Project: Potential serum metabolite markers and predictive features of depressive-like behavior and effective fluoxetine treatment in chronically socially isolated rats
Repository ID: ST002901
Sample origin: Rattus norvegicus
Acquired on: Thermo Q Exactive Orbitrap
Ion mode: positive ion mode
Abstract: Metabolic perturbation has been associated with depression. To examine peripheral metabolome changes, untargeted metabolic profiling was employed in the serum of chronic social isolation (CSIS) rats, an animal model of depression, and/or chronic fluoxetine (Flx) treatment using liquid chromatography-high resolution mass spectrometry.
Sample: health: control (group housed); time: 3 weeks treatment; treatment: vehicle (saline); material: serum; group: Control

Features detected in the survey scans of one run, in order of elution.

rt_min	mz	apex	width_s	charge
11.06	67.042	3.5e5	138	-
11.06	197.000	2.6e5	29	-
11.06	154.990	2.4e5	29	-
11.06	171.149	2.2e5	33	-
11.06	168.038	2.2e5	75	-
11.06	224.011	1.7e5	16	-
11.06	230.152	1.7e5	16	-
11.06	157.108	1.2e5	13	-
11.06	177.134	1.1e5	13	-
11.06	184.985	7.3e4	20	-
11.06	118.065	6.9e4	29	-
11.06	366.335	6.5e4	26	-
11.06	76.076	6.2e4	26	-
11.06	222.067	6.1e4	26	-
11.06	142.116	6.0e4	16	-
11.06	239.097	4.6e4	20	-
11.06	97.040	3.6e4	20	-
11.11	266.109	1.6e5	16	-
11.11	142.086	1.3e5	26	-
11.11	88.112	1.0e5	29	-
11.11	126.037	9.0e4	13	-
11.11	168.123	5.0e4	13	-
11.17	171.076	1.4e6	13	-
11.17	108.011	1.1e6	13	-
11.17	148.096	1.0e6	13	-
11.17	207.057	9.9e5	62	1
11.17	198.087	7.5e5	13	-
11.17	127.019	6.9e5	13	-
11.17	125.015	6.3e5	62	-
11.17	163.977	5.9e5	13	-
11.17	442.170	5.1e5	10	-
11.17	90.091	5.1e5	39	-
11.17	161.092	5.0e5	10	-
11.17	130.050	4.7e5	16	-
11.17	138.055	3.4e5	26	-
11.17	173.092	2.6e5	13	-
11.17	220.088	1.8e5	69	-
11.17	124.087	1.7e5	13	-
11.17	189.100	1.7e5	13	-
11.17	195.122	1.6e5	26	-
11.17	215.139	1.3e5	20	-
11.17	181.059	1.1e5	29	-
11.17	124.089	1.1e5	19	-
11.17	138.091	8.7e4	23	-
11.17	204.123	8.5e4	26	-
11.17	125.107	8.2e4	26	-
11.17	96.044	7.3e4	29	-
11.17	110.071	7.3e4	16	-
11.17	157.006	5.3e4	16	-
11.17	254.093	4.5e4	20	-
11.17	151.031	4.2e4	13	-
11.17	101.071	4.0e4	16	-
11.17	234.133	3.7e4	13	-
11.22	104.107	1.7e6	16	-
11.22	151.053	1.5e6	13	-
11.22	86.060	8.9e5	13	-
11.22	114.066	8.2e5	26	-
11.22	84.081	6.3e5	118	-
11.22	83.058	6.3e5	13	-
11.22	83.058	5.1e5	39	-
11.22	114.055	3.4e5	13	-
11.22	129.102	2.3e5	16	-
11.22	174.087	2.2e5	16	-
11.22	127.012	2.1e5	36	-
11.22	68.049	1.9e5	13	-
11.22	154.086	1.7e5	13	-
11.22	201.123	1.5e5	10	-
11.22	118.069	9.7e4	16	-
11.22	118.082	8.1e4	16	-
11.22	147.112	7.3e4	13	-
11.22	133.063	6.3e4	13	-
11.22	222.085	5.1e4	19	-
11.28	496.338	1.3e6	16	1
11.28	91.052	8.1e5	10	-
11.28	520.338	5.8e5	16	-
11.28	217.118	5.1e5	10	-
11.28	146.081	5.1e5	19	-
11.28	213.123	5.0e5	16	-
11.28	169.985	4.5e5	13	-
11.28	112.075	4.3e5	16	-
11.28	524.370	4.3e5	16	-
11.28	121.062	3.6e5	10	-
11.28	84.044	3.5e5	19	-
11.28	544.338	3.4e5	13	-
11.28	758.567	3.3e5	13	1
11.28	162.076	3.1e5	13	-
11.28	212.095	2.3e5	10	-
11.28	98.060	2.1e5	10	-
11.28	133.061	1.5e5	16	-
11.28	278.123	1.1e5	16	-
11.28	97.076	9.3e4	23	-
11.28	115.086	5.3e4	13	-
11.33	131.081	1.5e6	16	-
11.33	70.065	5.0e5	29	-
11.33	782.565	1.2e5	13	-
11.33	76.039	1.1e5	16	-
11.33	786.597	1.1e5	13	-
11.44	269.993	7.4e5	10	-
11.44	300.003	5.8e5	10	-
11.44	217.066	2.3e5	16	-
